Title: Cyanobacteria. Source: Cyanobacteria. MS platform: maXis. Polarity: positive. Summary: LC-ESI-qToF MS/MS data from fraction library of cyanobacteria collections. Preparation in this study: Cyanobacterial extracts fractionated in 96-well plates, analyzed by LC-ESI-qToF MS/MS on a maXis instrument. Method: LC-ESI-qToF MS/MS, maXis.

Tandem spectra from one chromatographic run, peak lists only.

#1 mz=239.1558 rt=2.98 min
72.0231(10)
104.0359(9)
107.0476(9)
111.1155(8)
116.1048(7)
121.0985(8)
127.0708(8)
148.0457(8)
153.0961(9)
153.9864(8)
155.0899(8)
161.0956(8)
162.9729(47)
169.0192(7)
175.0469(11)
182.0819(48)
183.0909(9)
195.0857(8)
196.0993(8)
201.0607(8)
203.0581(7)
205.0824(8)
211.0769(8)
217.9885(8)
236.9874(10)
237.1150(10)
237.1456(14)
239.1531(100)

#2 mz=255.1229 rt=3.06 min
110.9727(8)
117.0705(9)
127.0751(10)
129.0662(8)
131.0864(15)
150.0453(11)
151.1076(8)
160.9943(9)
161.1181(7)
169.0216(9)
173.0377(8)
175.1177(8)
177.9921(8)
178.1249(8)
178.9438(8)
179.1650(10)
181.9893(7)
195.0358(8)
202.9869(8)
203.0606(8)
204.0630(8)
207.1601(9)
213.0713(8)
216.1321(8)
227.0654(8)
245.1468(8)
252.9676(8)
255.1201(100)

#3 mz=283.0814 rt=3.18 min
105.0694(32)
111.0816(19)
111.1173(16)
113.0537(17)
159.1132(32)
164.1178(20)
165.0523(18)
167.1017(17)
170.0813(19)
181.0103(17)
192.0589(16)
195.0967(17)
195.1359(16)
205.1215(18)
206.0406(16)
207.1591(18)
210.1087(16)
212.0808(17)
214.1000(24)
215.2081(18)
232.0208(17)
236.1617(25)
239.0886(88)
239.1537(17)
263.1349(16)
263.2306(17)
281.0934(24)
281.1306(100)

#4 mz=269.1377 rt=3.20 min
109.0688(6)
125.0994(5)
127.0357(5)
134.0724(5)
139.0753(5)
141.0500(5)
145.0914(6)
165.1267(5)
175.0252(5)
179.0078(5)
179.0797(5)
191.0703(6)
193.0700(5)
196.1324(5)
201.0680(5)
203.1031(5)
211.0939(5)
213.0619(5)
220.0972(5)
224.1938(5)
236.1410(5)
251.0592(5)
253.0087(5)
253.0688(5)
261.1330(8)
267.1221(5)
267.1537(11)
269.1340(100)

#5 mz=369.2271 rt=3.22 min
99.0464(6)
127.0798(5)
145.0629(6)
149.0962(5)
157.1041(5)
163.1102(5)
191.0239(5)
193.1590(5)
207.1032(6)
209.1098(9)
212.0960(5)
217.0112(5)
224.0810(5)
227.1077(6)
253.0979(5)
267.0850(5)
271.0745(6)
281.1377(7)
282.1364(9)
283.9312(5)
316.1967(5)
321.1732(5)
331.2039(6)
343.1823(6)
349.1949(5)
367.1375(100)
367.2083(9)
369.2260(33)

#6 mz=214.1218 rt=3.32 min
101.0031(7)
107.0848(8)
123.0403(10)
135.0520(15)
135.1188(8)
136.0272(7)
139.0307(10)
143.0731(7)
143.9935(8)
144.0484(10)
165.0683(8)
169.0685(9)
172.0677(9)
173.0905(8)
179.0509(10)
183.0384(8)
183.0788(8)
184.0819(10)
186.9173(8)
187.0834(10)
189.0896(7)
191.0818(8)
195.0698(8)
195.1452(10)
195.9630(8)
197.0902(8)
203.0815(8)
214.1205(100)

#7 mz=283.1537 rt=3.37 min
101.0051(5)
101.0251(5)
107.0868(6)
128.0644(5)
131.0547(5)
139.0075(5)
149.0597(5)
149.1326(5)
159.1363(5)
181.1635(6)
194.0700(5)
203.1038(100)
204.1079(15)
204.8858(5)
210.9873(5)
211.1290(6)
213.1901(5)
214.0919(6)
221.1136(21)
240.0941(6)
244.1275(5)
249.1742(5)
253.0313(5)
253.0567(5)
257.1130(5)
264.0976(5)
281.1370(9)
283.1502(35)

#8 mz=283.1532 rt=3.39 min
101.0009(7)
109.0689(10)
128.0620(7)
135.0861(9)
141.0517(8)
141.1249(9)
147.0447(7)
151.0737(8)
157.0939(8)
163.1089(8)
164.1232(7)
178.0984(7)
180.9893(8)
187.0503(9)
203.1035(100)
204.1063(30)
205.1221(8)
207.0708(7)
209.1812(9)
221.1140(8)
248.1790(10)
250.1173(7)
260.1211(7)
265.1722(7)
277.1127(7)
281.0639(7)
281.1407(9)
283.1517(70)

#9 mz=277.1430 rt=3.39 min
105.0635(5)
119.0852(6)
125.0973(5)
143.0395(6)
145.0960(5)
146.0809(6)
153.0393(6)
164.9759(5)
165.0501(6)
173.1347(5)
177.0881(5)
180.9491(7)
183.0407(7)
197.1066(6)
201.0859(5)
203.1061(7)
204.1029(6)
212.9981(6)
217.9677(6)
226.0963(7)
231.9273(6)
235.0914(15)
237.0964(6)
237.1270(6)
248.9478(6)
256.0667(6)
275.1494(6)
277.1395(100)

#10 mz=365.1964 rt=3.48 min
135.0418(14)
165.0544(24)
193.0849(9)
199.0702(9)
204.1105(22)
205.0838(51)
207.0986(100)
208.0983(10)
219.0971(18)
245.1151(40)
261.1106(10)
261.1452(32)
262.1513(10)
277.1017(17)
277.1456(8)
279.1242(10)
289.1361(12)
299.1231(14)
301.1346(15)
317.1358(47)
318.1338(11)
319.1503(20)
329.1752(23)
330.1869(10)
331.1839(15)
347.1494(10)
363.1809(9)
365.1930(33)

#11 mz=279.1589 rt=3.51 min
99.0462(4)
119.0843(5)
123.0775(4)
150.0452(4)
151.1101(4)
153.0835(4)
173.0770(4)
187.0693(3)
193.1206(7)
202.2191(3)
203.0776(3)
203.1026(3)
204.0403(4)
219.1239(3)
235.0382(3)
235.0921(3)
236.1074(3)
236.9462(3)
237.1178(4)
243.9050(4)
244.1133(4)
244.1848(3)
263.1664(3)
270.1540(4)
273.0798(4)
277.1413(12)
277.1803(5)
279.1559(100)

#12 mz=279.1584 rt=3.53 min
101.0549(2)
107.0845(2)
129.0752(2)
153.0367(2)
155.1020(2)
159.0759(2)
159.1184(2)
169.0733(2)
183.0783(2)
185.1307(2)
193.0811(2)
193.1193(10)
200.0795(2)
203.1046(4)
206.1209(2)
207.0649(2)
219.1033(2)
221.1112(3)
235.0996(3)
237.0502(2)
237.0766(2)
237.1214(2)
239.0309(2)
240.0936(2)
276.7262(2)
277.1403(8)
277.1737(5)
279.1557(100)

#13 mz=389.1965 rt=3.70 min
146.0681(8)
147.0447(8)
151.0343(18)
173.0535(8)
175.0738(8)
190.0943(13)
191.0676(100)
193.0809(12)
199.0737(9)
205.0829(29)
207.1005(9)
208.1030(11)
227.1035(10)
231.0993(63)
232.0996(17)
243.1318(8)
245.1142(46)
246.1167(10)
257.1093(8)
285.1468(35)
325.1385(17)
326.1412(9)
343.1520(57)
344.1602(19)
345.1670(17)
355.1834(20)
387.2069(9)
389.1919(37)

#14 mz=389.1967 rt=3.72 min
150.0640(10)
151.0356(21)
173.0570(7)
191.0688(58)
192.0752(9)
193.0824(15)
199.0717(36)
205.0846(33)
208.1083(11)
231.0998(49)
232.1011(15)
233.1148(8)
243.1352(8)
245.1137(52)
246.1172(10)
285.1473(29)
286.1508(7)
304.1642(10)
325.1414(16)
326.1484(8)
343.1515(100)
344.1560(17)
345.1653(30)
346.1669(8)
355.1909(10)
371.1834(8)
387.1781(8)
389.1921(17)

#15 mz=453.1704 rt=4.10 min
134.9406(8)
155.0900(6)
166.0670(8)
166.9942(7)
198.1477(6)
209.1614(6)
230.2606(7)
236.1722(6)
240.8782(7)
253.1138(7)
263.0540(6)
287.1532(7)
290.1491(10)
301.0681(8)
320.3008(9)
327.1584(6)
363.1802(9)
367.2347(6)
375.9822(7)
384.2044(7)
405.2310(8)
409.0904(8)
413.2634(8)
419.1794(7)
424.1614(7)
424.2065(7)
451.2395(7)
453.1659(100)

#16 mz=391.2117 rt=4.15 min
147.0408(8)
150.0612(15)
189.0932(8)
191.0672(100)
192.0697(9)
193.0868(7)
194.0560(6)
208.0676(7)
210.1495(6)
229.1150(6)
231.0951(7)
235.1308(17)
245.1138(45)
247.0908(7)
247.1289(30)
263.1259(7)
273.1443(6)
285.1082(9)
289.1747(8)
303.1196(9)
304.1266(7)
345.1589(6)
355.1858(7)
356.1966(6)
357.1997(11)
389.1965(8)
389.2280(6)
391.2087(21)

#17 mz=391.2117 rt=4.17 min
150.0663(9)
151.0361(10)
163.0717(6)
165.0527(11)
166.0256(6)
166.0571(7)
178.0584(5)
181.0828(6)
191.0666(100)
192.0712(10)
215.1032(5)
218.0856(5)
219.0944(6)
235.1302(7)
244.1030(5)
245.1116(35)
246.1146(6)
247.1291(28)
285.1458(6)
287.1616(6)
302.1492(5)
303.1212(10)
355.1875(6)
357.2076(7)
373.2020(6)
389.1941(7)
389.2333(5)
391.2104(11)

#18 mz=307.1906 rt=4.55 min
107.0463(13)
117.9718(2)
147.0795(3)
164.0818(3)
166.1001(2)
193.1177(2)
205.1180(3)
206.1281(100)
207.0988(24)
207.1301(11)
208.1049(3)
209.0967(4)
217.0818(2)
221.1126(2)
225.1104(2)
227.0885(2)
235.1290(2)
238.1234(3)
247.1301(16)
248.1284(5)
257.1035(3)
266.0817(3)
284.0950(6)
289.1772(2)
290.1889(3)
305.1092(3)
305.1680(3)
307.1886(17)

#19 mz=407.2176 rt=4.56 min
149.1377(12)
154.1308(13)
215.0748(14)
215.1017(100)
216.1026(12)
221.0812(13)
225.1313(11)
229.1055(12)
239.0683(13)
247.1272(13)
249.1840(11)
256.1215(11)
263.1177(17)
269.1345(12)
286.1223(11)
293.1574(12)
294.0885(11)
307.1914(18)
322.1310(13)
324.1736(12)
337.1850(11)
346.1498(11)
348.1523(11)
365.2302(11)
387.1832(12)
397.2214(13)
401.2466(22)
405.2291(18)

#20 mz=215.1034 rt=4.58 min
109.0961(8)
110.9772(8)
112.9928(9)
115.0607(12)
120.9978(9)
121.0438(8)
131.0890(9)
135.0540(13)
135.0864(8)
149.1339(8)
150.0602(10)
153.1332(12)
162.9730(8)
164.0700(8)
171.0851(11)
171.1218(8)
172.1397(15)
173.0067(8)
174.1526(8)
180.0884(13)
181.0351(9)
183.0976(8)
184.0900(8)
185.1041(9)
197.0762(8)
204.0862(8)
205.0912(9)
215.1025(100)

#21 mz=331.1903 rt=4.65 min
101.0567(7)
137.0551(10)
164.0808(10)
165.1315(6)
179.0448(6)
203.1028(77)
204.1077(11)
204.1535(6)
205.1416(14)
224.9838(7)
229.0793(19)
243.1298(6)
244.1433(100)
245.1507(10)
255.1544(6)
261.1507(8)
262.1434(11)
269.0990(9)
269.1859(7)
273.1430(10)
285.1451(52)
286.1491(13)
288.1958(7)
313.1474(9)
313.1751(10)
315.1971(6)
329.1726(20)
331.1858(60)

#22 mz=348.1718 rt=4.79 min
133.0947(4)
145.1007(4)
163.0818(4)
165.0741(5)
179.1010(5)
185.1333(5)
197.0170(4)
206.9732(4)
245.1529(4)
257.0707(5)
258.1089(5)
267.0811(5)
269.0917(4)
270.1833(5)
271.1132(4)
275.1029(4)
283.1697(5)
303.1290(5)
308.2211(5)
309.1080(5)
316.1991(4)
324.1633(5)
329.0610(4)
329.1496(4)
345.1939(6)
346.1513(14)
346.2449(7)
348.1698(100)

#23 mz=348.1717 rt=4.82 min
119.0915(6)
130.0288(5)
162.9776(5)
185.0412(5)
185.1332(4)
207.1163(5)
209.0916(5)
230.9519(4)
235.1345(4)
240.9237(6)
241.0751(6)
249.1914(4)
264.1389(5)
277.0704(5)
284.1383(5)
297.1259(7)
297.1945(5)
305.1733(5)
309.1717(6)
320.7274(5)
329.1414(5)
331.1509(5)
332.1731(4)
345.1900(6)
346.1512(19)
346.1928(5)
346.2251(4)
348.1681(100)

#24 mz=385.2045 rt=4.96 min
109.0244(6)
131.0830(10)
133.0697(7)
135.0816(6)
136.0804(6)
158.0000(31)
159.0031(8)
171.0076(14)
189.9919(13)
215.1736(6)
221.1173(7)
241.0880(15)
242.0942(22)
243.0959(12)
244.0918(8)
263.2022(6)
271.0947(9)
274.0826(8)
283.0971(24)
284.1031(10)
289.1834(6)
323.1564(7)
324.9048(7)
336.7016(7)
344.1930(6)
356.2080(9)
367.1921(7)
385.2009(100)

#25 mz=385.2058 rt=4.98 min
123.0841(5)
142.9770(9)
151.1492(6)
153.0269(6)
157.9995(44)
158.1242(6)
171.0086(17)
172.0181(6)
176.1197(6)
189.9931(6)
205.0792(6)
221.1082(6)
228.9722(6)
241.0901(11)
241.1619(6)
242.0930(21)
243.0987(8)
257.0789(9)
259.0923(9)
275.0898(6)
282.0924(6)
283.0964(24)
291.1630(6)
347.1611(6)
367.1955(6)
368.1851(6)
383.2227(8)
385.2021(100)

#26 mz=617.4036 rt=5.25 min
85.1068(4)
121.0676(5)
153.0515(8)
165.0474(8)
165.0879(5)
187.0665(5)
201.0829(5)
205.1134(5)
216.1057(5)
217.0872(6)
243.0944(7)
243.1347(4)
245.1133(19)
263.1180(4)
271.0674(5)
285.1441(7)
309.2048(29)
313.1748(11)
314.2027(6)
329.1650(8)
330.1704(5)
331.1847(100)
332.1871(24)
333.1974(10)
414.2421(6)
503.3190(4)
539.3366(5)
615.3423(6)

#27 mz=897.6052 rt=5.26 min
188.0860(12)
211.0631(90)
225.0779(14)
229.0749(64)
239.0926(34)
247.0871(48)
255.0832(13)
257.1077(57)
258.1070(13)
275.1134(42)
289.1322(13)
307.1572(68)
308.1675(14)
323.1497(18)
325.1681(100)
329.1758(15)
331.1843(18)
343.1780(39)
383.1771(14)
411.2036(16)
479.2710(16)
480.2736(19)
507.2963(41)
611.3826(100)
612.3860(41)
613.3816(13)
615.3741(12)
617.4028(17)

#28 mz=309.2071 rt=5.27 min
121.0614(13)
135.1184(3)
148.0858(4)
149.0927(62)
150.0945(6)
165.0515(4)
165.0858(4)
166.0970(6)
167.1016(6)
194.1265(6)
195.0972(5)
195.1367(2)
207.0976(8)
209.1109(3)
221.1129(3)
223.1310(2)
235.1300(54)
236.1331(6)
249.1445(3)
251.1983(2)
268.2271(3)
274.1909(2)
275.2035(2)
291.1919(16)
292.1946(6)
293.1989(2)
307.1913(2)
309.2033(100)

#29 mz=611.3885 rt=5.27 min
181.0567(17)
211.0648(57)
229.0735(67)
237.0832(13)
239.0957(35)
242.1272(11)
243.0541(12)
247.0849(44)
257.1063(38)
258.1075(19)
275.1135(39)
277.1162(14)
307.1570(84)
308.1613(15)
309.2038(23)
323.1576(12)
325.1685(100)
326.1715(37)
341.1682(12)
343.1755(73)
344.1850(19)
361.1886(21)
371.1652(13)
385.1873(11)
410.1972(11)
439.2289(10)
479.2760(18)
507.3010(12)

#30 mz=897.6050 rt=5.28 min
211.0628(46)
225.0774(7)
229.0746(30)
239.0965(18)
240.0977(7)
247.0851(15)
257.1043(18)
258.1061(9)
275.1156(20)
307.1582(43)
308.1597(14)
325.1680(76)
326.1743(13)
329.1639(7)
331.1842(15)
341.1661(9)
343.1783(40)
344.1807(20)
361.1926(9)
383.1761(20)
411.2080(12)
479.2690(17)
507.2968(10)
575.3617(9)
611.3829(100)
612.3853(31)
613.3873(16)
617.4000(9)

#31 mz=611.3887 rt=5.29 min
199.0665(9)
211.0629(62)
212.0709(11)
217.0737(13)
229.0733(71)
230.0758(10)
239.0952(25)
240.1046(8)
243.0933(10)
247.0851(38)
257.1056(36)
261.0983(8)
275.1161(14)
291.1642(8)
307.1582(72)
308.1618(13)
309.1697(8)
325.1681(100)
326.1721(22)
329.1677(9)
331.1808(9)
343.1782(60)
344.1804(17)
361.1812(9)
383.1715(21)
411.2034(7)
479.2720(15)
480.2841(9)

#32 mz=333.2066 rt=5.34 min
117.0431(6)
165.1236(7)
201.2579(6)
205.1744(9)
205.2115(9)
206.2199(9)
207.1919(27)
217.1791(7)
218.1839(6)
229.1793(7)
234.2867(6)
235.1946(8)
245.2640(8)
246.2691(100)
247.1969(8)
247.2385(8)
247.2751(7)
257.2266(8)
263.2757(8)
278.2707(18)
286.2759(6)
287.2917(24)
288.2946(7)
291.3209(7)
313.3164(16)
315.3326(6)
317.3602(8)
331.3307(8)

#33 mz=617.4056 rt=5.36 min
104.0296(2)
133.1223(2)
145.0884(3)
149.1617(7)
159.1119(2)
165.1627(2)
188.1615(4)
205.2143(2)
206.2174(2)
207.1915(10)
217.1771(7)
229.1835(7)
243.2027(4)
246.2695(9)
247.2424(3)
247.2784(3)
285.2634(2)
287.2884(9)
291.3247(2)
309.3419(52)
310.3459(12)
313.3165(11)
315.3349(5)
331.3343(100)
332.3388(15)
333.3529(61)
334.3569(9)
335.3672(4)

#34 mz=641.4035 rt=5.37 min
131.0654(11)
187.1492(8)
207.1889(11)
217.1770(16)
221.2162(8)
227.2062(19)
229.1857(17)
239.2273(7)
246.2697(10)
268.2613(8)
273.2417(7)
285.2654(8)
313.3179(15)
331.3332(57)
332.3389(9)
333.3524(58)
334.3503(13)
335.3036(8)
337.3229(13)
353.3265(12)
355.2944(12)
355.3440(100)
356.3516(16)
357.3607(15)
359.3750(9)
369.3415(10)
453.3174(7)
639.6678(13)

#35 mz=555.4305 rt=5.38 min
100.1257(12)
113.1427(12)
121.1526(20)
125.1523(18)
133.1602(11)
135.1747(15)
141.1550(17)
149.1968(17)
155.1740(11)
156.1748(16)
159.1863(13)
167.1808(11)
173.1703(11)
173.1960(12)
184.1883(11)
251.3133(85)
252.3123(19)
254.2002(13)
267.3103(14)
269.3346(13)
289.2787(12)
291.3204(100)
311.3718(12)
425.5197(13)
455.5453(15)
522.6498(16)
523.6608(17)
538.6511(11)

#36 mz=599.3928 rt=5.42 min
137.1650(2)
149.1589(5)
167.1740(3)
207.1900(50)
208.1955(25)
209.1947(3)
211.1547(2)
217.1723(3)
229.1751(3)
251.3149(3)
289.2809(6)
291.3226(37)
292.3282(9)
294.3249(2)
309.3418(100)
310.2353(2)
310.3461(81)
311.3478(10)
313.3152(20)
315.3318(11)
316.3411(3)
317.3456(2)
325.3113(5)
333.3515(4)
334.3634(4)
335.3664(2)
343.3313(3)
519.3671(3)

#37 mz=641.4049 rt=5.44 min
206.2169(5)
207.1909(24)
211.1512(6)
229.1819(19)
230.1891(7)
233.1724(6)
247.2405(6)
287.2922(21)
288.2950(8)
310.2850(5)
313.3187(8)
315.3323(11)
316.3323(6)
329.2108(5)
331.2559(5)
331.3326(34)
332.3384(10)
333.3516(100)
334.3548(18)
335.3649(6)
337.3247(8)
353.3260(8)
355.3450(40)
356.3454(5)
357.3593(15)
359.3769(5)
365.3328(7)
639.6587(5)

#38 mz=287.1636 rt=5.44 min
109.1495(44)
116.0364(35)
117.1434(30)
121.1569(30)
125.1532(28)
127.1296(33)
141.1537(64)
149.1969(30)
155.1728(81)
156.1765(32)
165.2031(26)
171.1740(27)
183.1171(28)
191.1310(27)
199.1537(27)
201.0854(30)
206.2559(36)
212.1633(39)
213.1717(30)
221.1775(29)
229.1761(64)
233.1954(43)
233.2948(100)
234.2894(48)
251.3117(69)
252.3185(28)
269.3271(51)
285.2432(28)

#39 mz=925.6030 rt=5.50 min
211.1102(45)
223.1111(25)
229.1269(100)
241.1252(32)
247.1386(31)
267.1470(26)
307.2207(35)
313.2473(30)
325.2401(57)
326.2436(30)
331.2581(78)
339.2372(29)
343.2542(49)
344.2545(32)
349.2458(90)
350.2535(31)
355.2631(76)
367.2526(47)
383.2620(25)
611.5167(24)
617.5235(27)
635.5317(35)
636.5234(32)
639.5226(77)
640.5297(26)
641.5353(45)
642.5425(26)
922.2118(35)

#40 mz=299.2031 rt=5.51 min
109.0988(36)
115.0474(21)
117.0724(49)
119.0833(45)
141.0727(30)
143.0834(47)
145.0969(30)
157.1007(37)
159.1122(35)
161.1294(28)
163.0817(21)
171.1159(27)
173.1261(32)
179.0395(22)
185.1386(22)
187.1486(29)
195.1236(27)
197.1350(35)
199.1533(31)
211.0636(24)
221.1304(21)
241.1584(28)
253.1597(21)
257.0609(21)
257.2460(42)
265.1912(44)
281.1873(31)
299.2000(100)

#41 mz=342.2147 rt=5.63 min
119.0809(41)
121.0633(38)
121.1115(35)
132.0339(42)
153.0221(35)
159.0834(35)
171.0746(34)
174.0997(31)
177.0243(33)
191.0649(35)
194.0310(31)
201.0125(42)
209.1092(37)
211.0651(64)
217.0871(31)
221.1646(37)
230.1303(39)
248.1696(34)
280.1571(33)
294.2171(33)
299.1609(34)
307.1344(37)
323.1984(88)
325.1649(32)
325.2090(32)
333.7716(31)
340.2312(36)
342.2110(100)

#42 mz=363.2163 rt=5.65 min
134.0747(8)
140.9830(7)
143.0846(8)
155.0896(9)
159.1209(10)
177.1261(8)
181.0829(8)
189.0919(7)
201.0886(9)
205.0593(8)
209.0832(8)
229.0717(9)
238.9355(8)
247.0858(8)
253.0879(8)
253.2019(9)
258.0834(10)
259.0403(8)
271.0281(8)
298.2663(11)
299.1194(9)
321.8979(9)
325.2166(9)
327.1900(7)
344.1779(8)
361.1605(7)
361.2324(36)
363.2150(100)

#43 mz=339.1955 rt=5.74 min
109.1003(11)
123.1040(11)
137.9954(12)
171.1239(14)
176.1223(12)
185.1009(16)
197.0896(13)
199.0757(13)
201.0406(12)
206.1160(100)
207.1170(87)
209.0227(11)
212.0666(11)
221.1407(11)
229.0776(13)
233.0833(12)
261.1780(11)
267.1136(13)
275.1143(15)
277.1769(21)
278.1749(14)
288.2226(17)
321.1448(11)
323.1995(11)
337.1010(14)
337.1811(19)
337.2394(17)
337.2778(16)

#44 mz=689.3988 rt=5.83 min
157.1312(7)
172.0624(7)
190.0920(9)
205.0811(13)
231.1016(18)
232.1032(16)
241.0807(7)
271.1278(10)
288.1313(7)
331.1982(7)
334.2070(7)
336.2472(10)
339.1908(14)
340.1937(9)
354.2306(7)
354.6577(8)
355.1755(7)
357.2055(100)
358.2080(16)
359.2064(10)
361.1715(9)
362.2012(7)
373.1740(8)
377.1958(9)
379.1856(9)
400.2093(7)
451.2434(8)
494.2688(7)

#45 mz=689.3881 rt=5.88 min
92.9973(9)
141.9991(9)
179.0669(7)
188.0429(7)
190.1036(8)
191.0696(32)
211.0251(7)
213.1252(11)
220.1008(7)
229.1205(7)
231.1001(21)
237.0080(7)
241.0853(7)
271.0551(7)
285.1501(7)
339.1986(14)
340.1967(12)
348.2747(8)
350.1828(7)
355.1649(13)
356.1898(7)
357.2038(100)
358.2094(30)
359.1521(8)
359.2185(12)
373.1725(10)
379.1872(22)
380.1871(9)

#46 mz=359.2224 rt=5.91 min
103.0516(2)
111.0107(1)
121.0267(3)
122.0531(1)
125.0952(2)
129.0755(1)
165.0547(2)
179.0654(2)
180.0768(2)
185.1310(2)
189.1634(2)
190.0596(1)
190.0918(2)
191.0678(43)
192.0699(7)
208.1062(2)
213.1278(4)
215.0979(2)
215.1813(1)
231.0989(9)
237.1641(1)
271.1324(3)
300.2087(2)
311.1661(2)
333.1796(1)
339.1890(2)
357.2041(10)
359.2197(100)

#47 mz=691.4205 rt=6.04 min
151.0409(26)
173.0146(19)
193.1032(11)
205.0818(12)
225.1604(10)
229.0806(15)
229.1108(13)
243.1130(10)
253.1532(10)
257.1117(21)
269.1209(10)
270.1605(11)
287.1221(11)
339.1930(24)
341.2092(10)
343.1669(10)
357.2019(72)
359.2166(100)
360.2224(28)
361.1657(23)
363.2173(10)
373.1589(13)
379.1834(58)
381.1983(16)
456.0720(11)
519.3541(11)
603.3254(10)
669.3702(10)

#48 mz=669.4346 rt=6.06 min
135.0760(6)
151.0347(10)
206.1256(25)
207.1307(5)
227.1045(9)
228.1086(15)
231.1032(4)
245.2625(4)
247.1290(21)
251.0912(4)
301.1764(4)
313.1783(5)
314.0093(4)
317.2065(9)
318.2133(8)
333.1997(5)
335.2189(100)
335.2719(6)
336.2242(25)
337.2255(10)
339.1896(8)
340.1985(5)
341.2146(5)
342.2174(6)
357.2030(61)
358.2062(21)
359.2192(44)
360.2258(7)

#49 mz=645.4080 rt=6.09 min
135.0744(2)
174.1000(2)
195.0994(2)
205.0826(3)
206.1275(6)
207.0995(8)
217.1214(4)
219.1370(4)
223.1309(2)
235.1305(3)
247.1299(41)
248.1347(7)
252.0984(2)
264.1305(3)
301.1026(2)
317.2087(22)
318.2164(10)
319.2192(2)
331.1605(2)
331.1852(2)
333.2036(5)
334.2122(2)
335.2201(100)
336.2201(20)
337.2422(3)
351.1865(3)
355.1847(2)
545.3095(2)

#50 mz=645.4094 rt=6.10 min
175.1090(3)
189.1222(2)
195.0997(2)
206.1250(8)
207.0990(18)
208.0997(3)
217.1203(4)
219.1354(3)
223.1232(2)
246.1214(2)
247.1305(61)
248.1342(8)
249.1365(2)
259.2021(2)
264.1299(2)
315.1944(2)
317.2098(32)
318.2136(9)
319.2198(2)
333.1734(2)
333.2017(4)
334.1772(2)
335.2204(100)
336.2215(28)
337.2264(3)
349.2444(2)
350.1675(2)
351.1832(2)

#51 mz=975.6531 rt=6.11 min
211.0610(9)
223.0679(9)
241.0769(9)
251.0955(44)
267.0878(10)
269.1056(38)
270.1133(10)
285.0990(10)
287.1190(9)
333.1743(66)
334.1772(12)
351.1856(100)
352.1854(36)
357.2035(23)
369.1951(60)
423.2052(14)
435.2064(18)
463.2281(11)
505.2825(20)
545.3144(20)
546.3187(17)
563.3303(12)
628.4006(10)
645.4008(16)
646.4116(11)
647.4114(9)
663.4191(11)
669.4387(13)
